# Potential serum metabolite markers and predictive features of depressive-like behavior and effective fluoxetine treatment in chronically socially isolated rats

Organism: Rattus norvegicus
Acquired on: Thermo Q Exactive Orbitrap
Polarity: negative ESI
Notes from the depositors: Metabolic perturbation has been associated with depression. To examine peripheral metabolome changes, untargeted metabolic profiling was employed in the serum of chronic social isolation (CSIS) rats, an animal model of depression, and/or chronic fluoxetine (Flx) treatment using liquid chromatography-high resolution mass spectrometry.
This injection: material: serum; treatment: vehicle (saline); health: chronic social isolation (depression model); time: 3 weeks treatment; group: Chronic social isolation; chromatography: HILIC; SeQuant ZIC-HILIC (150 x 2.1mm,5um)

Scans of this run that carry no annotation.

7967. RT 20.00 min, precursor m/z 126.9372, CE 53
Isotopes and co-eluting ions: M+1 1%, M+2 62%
97.1199(2276)
82.9466(9999)

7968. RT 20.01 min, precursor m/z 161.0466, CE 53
111.9740(9127)
73.0298(9999)
59.0137(6432)

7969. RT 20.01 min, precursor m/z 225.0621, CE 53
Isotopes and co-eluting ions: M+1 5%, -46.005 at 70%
125.9554(9999)
125.6541(8378)
108.3701(8651)
95.5923(8432)
86.6488(7880)
73.7262(7519)
70.9039(6982)
61.1822(7489)
58.2911(7367)
56.8624(8964)
53.0501(7450)

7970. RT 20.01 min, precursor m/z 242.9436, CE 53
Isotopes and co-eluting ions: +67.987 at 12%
109.5479(9999)
91.9759(8495)
85.0412(7665)
84.6994(9213)
79.8303(7499)
61.1177(7289)
60.5416(7524)
56.6260(8207)

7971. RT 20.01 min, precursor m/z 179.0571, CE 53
132.3551(6952)
122.9607(9999)
98.1335(7309)
79.3784(6635)
74.6804(6464)
72.1506(6757)
58.3381(5971)
56.4742(5620)

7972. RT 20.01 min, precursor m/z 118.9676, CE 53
73.0505(9428)
71.5292(8276)
63.8876(8944)
55.4358(9154)
54.2499(9999)

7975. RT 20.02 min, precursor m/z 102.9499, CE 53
95.8683(4030)
73.0297(8085)
67.9241(3186)
59.0181(2925)
59.0137(9999)
57.0344(6274)

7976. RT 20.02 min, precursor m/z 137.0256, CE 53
95.1011(2668)
93.0354(9999)
53.8998(2167)

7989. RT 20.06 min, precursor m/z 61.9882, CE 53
61.9883(9999)

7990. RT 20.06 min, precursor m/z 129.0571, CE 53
87.1848(5449)
86.2040(5751)
84.9437(9999)
50.8347(4165)

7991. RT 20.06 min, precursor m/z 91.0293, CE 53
91.0294(9999)
83.6419(2311)
71.1391(2673)
55.5420(2129)

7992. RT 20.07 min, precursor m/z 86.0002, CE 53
86.0002(9999)
79.0921(4885)
71.0354(4528)
57.9208(3713)
51.0785(3730)

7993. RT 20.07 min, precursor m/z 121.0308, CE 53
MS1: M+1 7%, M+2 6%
121.0309(9999)
91.9732(1980)
53.2027(1157)
53.0981(1033)

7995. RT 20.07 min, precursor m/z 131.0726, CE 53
108.1322(9062)
101.1249(8832)
90.1487(9408)
90.0804(9999)
68.8206(8964)
66.5541(8900)
57.7573(8315)

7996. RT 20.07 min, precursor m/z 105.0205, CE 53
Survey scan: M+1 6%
94.1077(8920)
74.3400(9999)
72.1808(8158)
69.2520(7851)
60.2187(7914)
54.0195(7255)
53.7484(7587)

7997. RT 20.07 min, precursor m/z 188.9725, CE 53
160.9781(9999)
131.0853(7514)
85.4846(7016)
84.6144(6430)
78.1172(7358)
68.3664(5737)
67.1456(6230)
64.3913(6386)
58.4845(6230)
55.8347(6689)
53.9132(6059)
52.1618(5454)
50.5439(6367)
50.5413(5590)

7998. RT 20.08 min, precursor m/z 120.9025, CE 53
118.6694(9999)
111.7214(9295)
65.8245(9265)
51.5874(7828)

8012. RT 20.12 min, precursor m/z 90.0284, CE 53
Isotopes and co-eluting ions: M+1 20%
90.0285(9999)
59.6270(552)
59.6242(510)
52.9744(466)

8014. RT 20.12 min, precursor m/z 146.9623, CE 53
118.9677(4255)
90.9722(2014)
87.9258(601)
86.0667(663)
61.9883(9999)

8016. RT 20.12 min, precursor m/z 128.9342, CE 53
95.5283(5950)
89.3848(5780)
84.9437(9999)
69.8915(6467)
68.3443(5644)
65.7144(5669)
64.8804(5509)
62.5246(6201)
62.5212(6116)

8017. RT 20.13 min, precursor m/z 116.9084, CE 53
99.9268(9999)
73.0297(5756)
71.0504(5405)
53.9152(3354)

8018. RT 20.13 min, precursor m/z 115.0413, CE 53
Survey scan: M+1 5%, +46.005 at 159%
91.9753(9999)
60.3305(7758)
58.4855(7699)
51.4202(7333)

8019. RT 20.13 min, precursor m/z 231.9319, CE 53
172.1077(9999)
126.1189(8481)
63.9200(7026)
52.0025(6503)

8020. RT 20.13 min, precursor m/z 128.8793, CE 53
128.8795(9999)
125.0839(9516)
111.3673(8935)
66.2520(9223)
64.1140(8388)
58.0318(8793)
57.4441(7514)
53.2232(7709)

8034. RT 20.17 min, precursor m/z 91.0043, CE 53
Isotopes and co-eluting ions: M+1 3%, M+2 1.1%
83.6831(9928)
77.4431(9808)
74.3776(9999)
62.1257(9329)
56.7348(8806)

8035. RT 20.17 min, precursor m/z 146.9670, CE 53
118.9673(1926)
90.9721(1542)
87.9262(812)
61.9883(9999)

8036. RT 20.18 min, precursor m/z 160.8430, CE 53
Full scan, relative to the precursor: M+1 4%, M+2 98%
160.8430(9999)
130.1641(1990)
106.6977(2605)
97.7281(1623)
86.5498(1863)
85.4835(1655)
85.3786(1722)
56.3544(1642)

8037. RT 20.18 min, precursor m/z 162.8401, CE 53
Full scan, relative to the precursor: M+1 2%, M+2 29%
162.8405(9999)
160.1785(3130)
91.9738(3435)
78.0275(2517)

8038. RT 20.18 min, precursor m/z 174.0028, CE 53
103.6470(772)
85.1045(803)
61.9882(9999)
56.2347(663)
55.7081(641)
54.2248(588)
53.2128(633)

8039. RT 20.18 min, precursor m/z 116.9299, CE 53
116.9302(6254)
99.9268(9999)
92.5760(5087)
52.0961(3523)

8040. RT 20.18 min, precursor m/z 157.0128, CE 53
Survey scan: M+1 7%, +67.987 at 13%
91.9753(3872)
89.0250(9999)
84.8951(2856)
72.0123(2235)

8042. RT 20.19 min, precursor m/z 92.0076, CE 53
73.4579(8424)
70.8813(9751)
70.6058(8565)
66.1592(9999)
62.0925(9302)
55.3147(8947)
53.2500(8947)
51.7397(9697)
51.1853(9831)

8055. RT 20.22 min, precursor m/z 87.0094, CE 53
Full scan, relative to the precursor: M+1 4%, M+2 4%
87.0093(9999)
74.4959(1692)
65.0995(1700)
60.8921(1937)
50.6039(1550)

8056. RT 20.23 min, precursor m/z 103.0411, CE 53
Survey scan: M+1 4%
103.0414(9999)
99.1342(2842)
73.0296(4570)
72.8986(2788)
59.0137(8964)
57.0345(4355)
54.9567(2563)

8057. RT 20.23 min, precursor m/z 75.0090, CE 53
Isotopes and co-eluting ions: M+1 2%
75.0090(9999)
69.1395(734)
53.1127(709)
52.8201(650)
51.0039(723)

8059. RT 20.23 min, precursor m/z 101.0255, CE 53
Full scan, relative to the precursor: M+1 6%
101.0258(8490)
92.5568(8813)
87.1390(8285)
70.8351(9145)
67.7957(8036)
66.6872(9262)
63.1246(9999)

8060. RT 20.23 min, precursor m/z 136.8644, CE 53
136.8640(8110)
103.1046(2234)
94.4639(2195)
93.0354(9999)
74.4020(2123)
72.4788(2190)
63.1234(1920)
57.5249(2095)
55.2175(2055)
51.5899(1716)

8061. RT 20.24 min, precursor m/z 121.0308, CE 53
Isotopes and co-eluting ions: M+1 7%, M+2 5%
98.3828(4438)
94.0306(7221)
72.7854(4194)
72.2232(4338)
61.9881(9999)
57.8991(3676)

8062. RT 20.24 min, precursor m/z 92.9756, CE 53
77.1541(9999)
74.5514(7900)

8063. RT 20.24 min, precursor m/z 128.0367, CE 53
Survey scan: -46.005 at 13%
128.0368(9999)
116.6532(5214)
74.5074(4711)
69.3598(4287)
66.9924(4272)
65.9323(5454)
62.1845(5073)
61.6545(4196)

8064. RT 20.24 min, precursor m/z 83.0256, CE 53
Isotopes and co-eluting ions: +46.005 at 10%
83.0258(9999)
60.0885(4755)
58.0155(4982)
56.9164(5219)
51.9345(3996)

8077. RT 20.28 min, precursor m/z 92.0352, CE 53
92.0352(9999)
64.4340(346)

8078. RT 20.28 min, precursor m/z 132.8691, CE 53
132.8692(9999)
92.1197(1077)
91.2352(929)
84.6310(1009)
80.6638(1014)
79.4133(930)
57.2770(925)
55.5770(902)

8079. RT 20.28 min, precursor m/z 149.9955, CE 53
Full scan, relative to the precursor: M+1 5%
123.1334(9999)
103.0702(9481)
70.0568(9823)
55.9904(7587)

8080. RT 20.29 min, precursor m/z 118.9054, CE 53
114.3111(8778)
97.9279(9999)
92.4370(9594)
80.1574(8393)
68.1905(8529)

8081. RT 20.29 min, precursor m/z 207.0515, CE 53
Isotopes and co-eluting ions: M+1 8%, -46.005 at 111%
179.8759(9140)
108.8953(9999)
63.9998(7660)
54.0077(8207)

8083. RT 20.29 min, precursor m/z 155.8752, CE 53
98.3794(3020)
71.5172(2369)
64.2699(2248)
57.9755(9999)
57.1530(2829)
55.7302(2097)
55.6810(2103)
55.0782(2147)
54.5990(2198)

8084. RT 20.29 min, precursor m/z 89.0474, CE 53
87.0093(5478)
71.0139(9999)

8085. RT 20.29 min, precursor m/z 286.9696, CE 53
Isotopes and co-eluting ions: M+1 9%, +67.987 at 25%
263.1266(9999)
259.6994(8993)
167.4191(8935)
152.4410(7641)
115.4540(8373)
113.6797(7372)
90.6484(8251)
56.3549(6684)
51.4853(5556)

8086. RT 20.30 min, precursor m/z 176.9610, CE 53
109.2518(9999)
74.7588(9013)
55.1873(9013)

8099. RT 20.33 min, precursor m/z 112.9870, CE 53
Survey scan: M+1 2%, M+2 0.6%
108.6115(422)
104.1774(412)
96.9703(382)
92.5769(380)
80.1397(397)
78.1354(433)
77.1248(379)
75.2568(464)
73.6147(418)
68.9958(9999)
54.5270(425)

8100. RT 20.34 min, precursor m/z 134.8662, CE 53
134.8668(9999)
126.4528(695)
84.2156(902)
82.4938(808)
70.3036(789)
70.2579(878)
54.1536(735)
51.8311(632)

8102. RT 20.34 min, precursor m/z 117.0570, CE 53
117.0578(4506)
99.9269(9999)
71.0505(4782)
51.0101(4199)

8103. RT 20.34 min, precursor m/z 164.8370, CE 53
146.1844(9999)
114.2570(9535)
61.0592(9120)
54.3807(9027)

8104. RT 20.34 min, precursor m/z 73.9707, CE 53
67.0023(8183)
66.3908(9086)
65.2892(9999)
65.1987(7655)
61.9847(9931)
59.7232(7436)
55.7961(8163)

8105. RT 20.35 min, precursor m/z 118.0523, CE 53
105.0928(8388)
91.9745(9999)
74.0251(8822)
72.0090(7797)
66.9550(6811)
54.0709(8559)

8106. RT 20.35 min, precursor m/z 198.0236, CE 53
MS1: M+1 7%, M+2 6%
167.8705(6220)
161.0135(5566)
160.1831(5634)
149.8376(7021)
144.8579(5976)
143.9936(5268)
139.8191(5566)
131.8666(6171)
128.0245(5756)
127.1001(6425)
121.9627(5537)
118.9471(5058)
115.9958(6059)
103.1422(5082)
101.1219(5380)
97.8666(5180)
97.1204(5781)
85.9434(5400)
85.9164(5942)
69.0268(5263)
63.9625(9999)
61.8936(5082)

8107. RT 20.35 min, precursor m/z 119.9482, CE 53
85.0779(1634)
80.1004(1589)
76.3414(1689)
75.7436(1659)
65.6494(1504)
61.9882(9999)

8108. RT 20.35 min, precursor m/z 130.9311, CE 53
115.4238(7709)
107.4642(6738)
107.2567(7778)
100.1329(6132)
85.0665(9999)
83.5433(6503)
77.5389(6176)
66.9398(5942)
59.4253(6259)
53.1173(5463)
52.3405(5493)

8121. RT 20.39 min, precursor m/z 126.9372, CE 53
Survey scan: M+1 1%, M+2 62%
123.2147(3549)
121.7981(3174)
94.2137(3454)
86.6519(3015)
82.9466(9999)
65.9937(2890)
64.1830(2893)
63.2819(3247)
63.2785(4133)
61.5898(2846)
57.1779(2406)
50.0520(2561)

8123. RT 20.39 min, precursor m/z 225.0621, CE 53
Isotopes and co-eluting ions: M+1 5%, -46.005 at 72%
110.1060(9999)
92.8948(9047)
91.0355(9555)
68.9959(9525)

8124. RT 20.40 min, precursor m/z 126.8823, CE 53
82.9466(9999)
82.4709(2656)
79.8195(2702)
79.4790(3105)
69.5157(2844)

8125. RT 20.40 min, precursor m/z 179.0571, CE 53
169.0398(4604)
150.9556(9999)
122.9604(5580)
82.9932(4338)
